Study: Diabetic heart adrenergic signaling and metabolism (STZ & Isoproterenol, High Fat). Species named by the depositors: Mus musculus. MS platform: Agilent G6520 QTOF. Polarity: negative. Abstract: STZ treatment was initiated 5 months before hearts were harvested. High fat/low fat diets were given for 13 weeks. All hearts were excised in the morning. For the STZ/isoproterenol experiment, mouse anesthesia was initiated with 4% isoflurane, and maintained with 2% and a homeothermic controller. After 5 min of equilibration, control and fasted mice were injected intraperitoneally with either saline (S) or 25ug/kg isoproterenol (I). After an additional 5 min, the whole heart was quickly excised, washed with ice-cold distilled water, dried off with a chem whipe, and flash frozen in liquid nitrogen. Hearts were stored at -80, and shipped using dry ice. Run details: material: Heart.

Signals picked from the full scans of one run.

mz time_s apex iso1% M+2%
210.931 9 1.5e3 - -
316.883 11 9.5e2 - -
265.145 11 9.0e2 - -
314.907 12 7.4e2 - -
406.163 15 1.3e3 - -
259.921 17 7.2e2 - -
157.123 18 7.1e2 - -
176.898 19 1.2e3 - -
195.813 21 8.2e2 - -
227.204 23 6.8e2 - -
345.089 27 9.1e2 - -
519.112 27 8.5e2 52 -
265.027 28 7.4e2 - -
259.924 29 7.2e2 - -
599.529 31 8.1e2 - -
265.148 33 8.4e2 - -
291.101 33 6.9e2 - -
198.956 34 9.2e2 - -
265.031 34 7.8e2 - -
259.921 34 7.2e2 - -
314.906 35 7.8e2 - -
327.031 39 8.7e2 - -
260.919 40 7.3e2 - -
422.234 41 8.7e2 - -
263.006 42 9.5e2 - -
259.925 42 8.0e2 - -
291.101 44 7.7e2 - -
195.908 47 1.2e3 - -
444.141 47 7.9e2 - -
214.917 49 7.0e2 - -
160.840 49 7.0e2 - -
196.905 50 1.0e3 - -
312.909 52 1.3e3 - -
519.111 55 8.9e2 - -
280.988 56 6.9e2 - -
465.131 58 1.3e3 - -
316.881 58 1.1e3 - -
120.039 59 7.6e2 - -
444.133 61 8.7e2 - -
248.974 63 1.5e3 - -
406.156 64 1.3e3 - -
111.001 64 8.3e2 - -
600.237 65 8.5e2 - -
176.984 65 6.9e2 - -
265.147 66 6.8e2 - -
345.090 68 1.1e3 - -
174.060 69 9.5e2 - -
202.056 69 7.2e2 - -
259.923 69 6.8e2 - -
272.102 70 6.8e2 - -
345.093 72 9.9e2 - -
234.924 72 9.7e2 - -
174.956 72 7.8e2 - -
210.933 74 1.5e3 - -
176.898 74 1.5e3 - -
141.017 75 1.2e3 - -
519.113 75 8.3e2 - -
198.954 76 9.6e2 - -
380.977 77 6.9e2 - -
327.030 78 9.9e2 - -
288.913 78 8.5e2 - -
120.038 78 7.3e2 - -
202.057 79 7.3e2 - -
312.911 80 1.2e3 - -
465.134 81 1.4e3 - -
422.230 82 9.2e2 - -
198.956 82 6.9e2 - -
234.922 83 7.2e2 - -
329.290 84 1.1e3 - -
265.029 84 8.3e2 - -
193.055 85 1.1e3 - -
209.070 85 8.1e2 - -
444.141 85 7.4e2 - -
198.955 86 1.1e3 - -
345.090 86 9.3e2 - -
161.843 88 9.8e2 - -
389.309 89 1.3e3 - -
407.160 89 8.4e2 - -
249.040 90 1.2e3 - -
332.272 90 1.2e3 - -
212.084 90 9.1e2 - -
600.242 90 9.0e2 - -
600.533 90 8.4e2 - -
637.209 91 1.1e3 - -
601.528 94 9.4e2 - -
209.071 94 7.1e2 - -
314.904 94 6.9e2 - -
316.886 95 7.3e2 - -
197.809 96 1.5e3 - -
177.043 96 1.3e3 - -
265.034 96 8.3e2 - -
519.112 97 1.1e3 - -
199.806 97 8.2e2 - -
739.376 97 7.4e2 - -
737.370 98 8.2e2 - -
723.356 98 7.8e2 - -
687.344 98 7.3e2 - -
685.343 98 6.9e2 - -
635.354 99 1.5e3 - -
415.180 99 1.4e3 - -
673.358 99 1.3e3 66 98
697.350 99 1.2e3 - -
753.377 99 1.1e3 61 -
135.896 99 9.1e2 - -
639.331 99 8.1e2 - -
560.299 99 8.0e2 - -
603.312 99 7.6e2 - -
590.324 99 7.6e2 - -
701.359 99 7.6e2 - -
649.338 99 6.9e2 - -
174.061 100 1.5e3 - -
458.216 100 1.4e3 - -
377.186 100 1.4e3 - -
665.342 100 1.2e3 - -
699.370 100 1.2e3 - -
192.073 100 1.1e3 - -
664.342 100 1.0e3 - -
662.359 100 9.4e2 - -
637.336 100 9.3e2 - -
605.328 100 8.8e2 - -
420.153 100 8.8e2 - -
620.313 100 8.6e2 - -
290.070 100 8.6e2 - -
609.324 100 8.2e2 - -
232.064 100 7.8e2 - -
465.245 100 7.4e2 - -
700.365 100 7.3e2 - -
757.378 100 7.1e2 - -
468.242 100 6.9e2 - -
663.354 101 1.5e3 - -
332.104 101 1.5e3 - -
372.138 101 1.5e3 - -
527.268 101 1.4e3 - -
291.104 101 1.3e3 - -
545.282 101 1.2e3 - -
617.347 101 1.2e3 - -
255.237 101 1.2e3 - -
404.143 101 1.2e3 - -
528.275 101 1.2e3 - -
619.334 101 1.2e3 - -
334.138 101 1.1e3 - -
333.109 101 1.1e3 - -
202.056 101 1.1e3 - -
544.293 101 1.1e3 - -
417.186 101 1.1e3 - -
557.288 101 1.1e3 - -
462.264 101 1.0e3 - -
457.194 101 9.4e2 - -
349.102 101 9.3e2 - -
304.169 101 9.0e2 - -
261.126 101 8.9e2 - -
587.308 101 8.9e2 - -
414.252 101 8.5e2 - -
695.349 101 8.5e2 - -
315.116 101 8.3e2 - -
373.132 101 7.8e2 - -
248.976 101 7.6e2 - -
367.075 101 7.6e2 - -
500.257 102 1.5e3 - -
316.068 102 1.4e3 - -
374.146 102 1.3e3 - -
462.274 102 1.2e3 - -
422.115 102 1.1e3 - -
275.055 102 1.0e3 - -
417.179 102 9.8e2 - -
257.049 102 9.0e2 - -
290.076 102 8.9e2 - -
559.273 102 8.8e2 - -
375.155 102 8.7e2 - -
709.360 102 8.5e2 - -
319.098 102 8.0e2 - -
138.942 102 7.8e2 - -
350.112 102 7.7e2 - -
572.314 102 7.2e2 - -
450.115 102 7.1e2 - -
288.071 103 1.5e3 - -
253.023 103 1.3e3 - -
516.272 103 1.3e3 - -
304.066 103 1.3e3 - -
258.926 103 1.2e3 - -
423.100 103 1.2e3 - -
689.358 103 1.1e3 - -
358.159 103 1.0e3 - -
193.060 103 1.0e3 - -
275.222 103 1.0e3 - -
484.238 103 9.1e2 - -
228.933 103 8.2e2 - -
512.262 103 8.2e2 - -
574.306 103 7.9e2 - -
303.086 103 7.8e2 - -
731.353 103 7.6e2 - -
449.288 104 1.5e3 - -
607.368 104 1.3e3 - -
938.004 104 9.6e2 - -
228.937 104 8.9e2 - -
198.959 104 8.9e2 - -
173.960 104 8.0e2 - -
234.926 104 7.2e2 - -
180.930 105 1.1e3 - -
485.235 105 9.0e2 - -
657.314 105 7.4e2 - -
408.279 105 7.2e2 - -
198.896 105 7.1e2 - -
727.357 106 1.1e3 - -
246.900 106 1.0e3 - -
403.001 106 9.6e2 - -
567.262 106 7.9e2 - -
569.276 106 6.9e2 - -
160.844 107 1.1e3 - -
1005.011 107 7.2e2 - -
233.044 108 1.3e3 - -
965.994 108 1.2e3 - -
176.984 108 1.1e3 - -
458.224 108 1.0e3 - -
693.337 108 8.8e2 - -
966.002 109 1.2e3 - -
691.329 109 1.2e3 - -
431.193 109 1.1e3 - -
681.339 109 7.2e2 - -
427.177 109 7.0e2 - -
581.361 110 1.3e3 - -
671.334 110 1.1e3 - -
388.140 110 1.1e3 - -
257.823 110 7.7e2 - -
549.275 110 7.5e2 - -
633.300 110 7.3e2 - -
199.806 111 1.6e3 - -
162.839 111 1.5e3 - -
160.842 111 1.4e3 - -
709.348 111 1.0e3 - -
661.356 111 9.7e2 - -
233.926 111 9.6e2 - -
511.264 111 9.6e2 - -
636.355 111 7.5e2 - -
153.869 111 7.3e2 - -
235.113 111 6.8e2 - -
617.310 112 1.5e3 - -
434.291 112 1.4e3 - -
577.270 112 9.1e2 - -
533.283 112 9.0e2 - -
234.923 112 8.9e2 - -
261.132 112 7.8e2 - -
625.320 112 7.6e2 - -
735.352 112 7.1e2 - -
557.247 113 1.5e3 - -
449.273 113 1.4e3 45 -
246.941 113 1.2e3 - -
132.870 113 1.2e3 - -
529.262 113 1.2e3 - -
561.275 113 1.0e3 - -
567.281 113 1.0e3 - -
677.333 113 9.9e2 - -
699.349 113 9.5e2 - -
490.291 113 8.5e2 - -
705.332 113 7.4e2 - -
527.251 114 1.4e3 - -
488.278 114 1.3e3 - -
132.868 114 1.2e3 - -
643.313 114 1.2e3 - -
539.250 114 1.2e3 - -
573.250 114 1.1e3 - -
569.262 114 1.1e3 - -
519.265 114 1.0e3 - -
659.306 114 1.0e3 - -
687.322 114 9.3e2 - -
509.245 114 9.0e2 - -
603.965 114 8.8e2 - -
649.306 114 8.4e2 - -
357.932 114 8.4e2 - -
507.252 114 8.2e2 - -
767.361 114 7.9e2 - -
765.352 114 7.2e2 - -
347.211 114 7.2e2 - -
701.335 114 6.9e2 - -
763.349 114 6.9e2 - -
541.247 115 1.5e3 - -
493.240 115 1.4e3 - -
118.906 115 1.3e3 - -
491.265 115 1.3e3 - -
521.256 115 1.2e3 - -
555.251 115 1.2e3 - -
729.351 115 1.1e3 - -
597.275 115 1.1e3 - -
653.329 115 8.4e2 - -
519.111 115 8.2e2 - -
622.320 115 6.9e2 - -
116.963 116 1.5e3 - -
545.263 116 1.1e3 - -
549.277 116 9.7e2 - -
453.198 116 9.6e2 - -
579.281 116 9.3e2 - -
693.327 116 8.7e2 - -
607.339 116 8.4e2 - -
667.322 116 8.1e2 - -
755.377 116 7.3e2 - -
479.196 117 1.4e3 - -
655.322 117 1.3e3 - -
373.189 117 1.2e3 - -
675.322 117 1.2e3 - -
641.306 117 1.2e3 - -
575.260 117 1.0e3 - -
537.262 117 9.5e2 - -
602.530 117 9.3e2 - -
577.278 117 9.2e2 - -
595.286 117 8.7e2 - -
495.235 117 8.6e2 - -
669.324 117 8.3e2 - -
683.329 117 7.8e2 - -
707.351 117 7.0e2 - -
535.256 117 7.0e2 - -
437.195 117 6.8e2 - -
587.305 118 1.4e3 - -
559.254 118 1.3e3 - -
483.212 118 1.3e3 - -
545.250 118 1.3e3 - -
116.915 118 1.3e3 - -
367.334 118 1.2e3 - -
563.281 118 1.2e3 - -
485.224 118 1.2e3 - -
639.318 118 1.1e3 - -
597.284 118 1.1e3 - -
561.287 118 1.1e3 - -
611.308 118 1.1e3 - -
631.286 118 1.0e3 - -
439.183 118 9.8e2 - -
695.329 118 9.6e2 - -
427.360 118 9.4e2 - -
509.255 118 8.5e2 - -
169.086 118 7.3e2 - -
583.282 119 1.3e3 - -
731.338 119 1.2e3 - -
565.286 119 1.2e3 - -
155.072 119 1.2e3 - -
691.310 119 1.1e3 - -
697.341 119 9.7e2 - -
129.092 119 9.5e2 - -
351.308 119 9.4e2 - -
685.327 119 8.8e2 - -
679.344 119 8.4e2 - -
425.173 119 8.0e2 - -
605.313 119 7.9e2 - -
502.254 119 6.8e2 - -
589.304 120 1.4e3 - -
657.303 120 1.3e3 - -
547.282 120 9.5e2 - -
713.346 120 9.0e2 - -
429.338 120 6.8e2 - -
621.316 121 1.5e3 - -
90.987 121 1.5e3 - -
623.327 121 1.4e3 - -
539.244 121 1.3e3 - -
671.311 121 1.1e3 - -
505.254 121 1.1e3 - -
711.346 121 9.8e2 - -
607.321 121 9.3e2 - -
537.251 121 9.0e2 - -
693.973 121 8.7e2 - -
769.375 121 8.6e2 - -
257.238 121 8.4e2 - -
139.076 121 7.7e2 - -
357.180 121 7.5e2 - -
681.524 121 7.1e2 - -
310.312 121 6.9e2 - -
547.267 122 9.6e2 - -
617.477 122 7.9e2 - -
453.211 122 7.6e2 - -
625.303 122 7.5e2 - -
160.045 122 7.3e2 - -
653.324 122 7.0e2 - -
317.155 122 6.9e2 - -
525.250 123 1.4e3 - -
285.270 123 1.3e3 - -
364.287 123 1.3e3 - -
659.292 123 1.0e3 - -
309.299 123 1.0e3 - -
224.155 123 9.8e2 - -
603.262 123 9.8e2 - -
695.334 123 9.2e2 - -
577.269 123 9.1e2 - -
146.028 123 9.0e2 - -
467.205 123 8.8e2 - -
715.343 123 8.4e2 - -
109.997 123 7.6e2 - -
415.210 123 7.6e2 - -
633.299 124 1.0e3 - -
747.353 124 7.1e2 - -
516.274 124 6.8e2 - -
364.353 125 1.2e3 - -
392.290 125 1.2e3 - -
232.922 125 9.4e2 - -
208.072 125 8.0e2 - -
241.214 125 7.3e2 - -
301.161 125 7.2e2 - -
382.291 125 7.0e2 - -
364.357 126 1.5e3 - -
406.300 126 1.3e3 - -
240.060 127 1.4e3 - -
617.484 127 1.3e3 - -
469.203 127 1.3e3 - -
545.424 127 1.1e3 - -
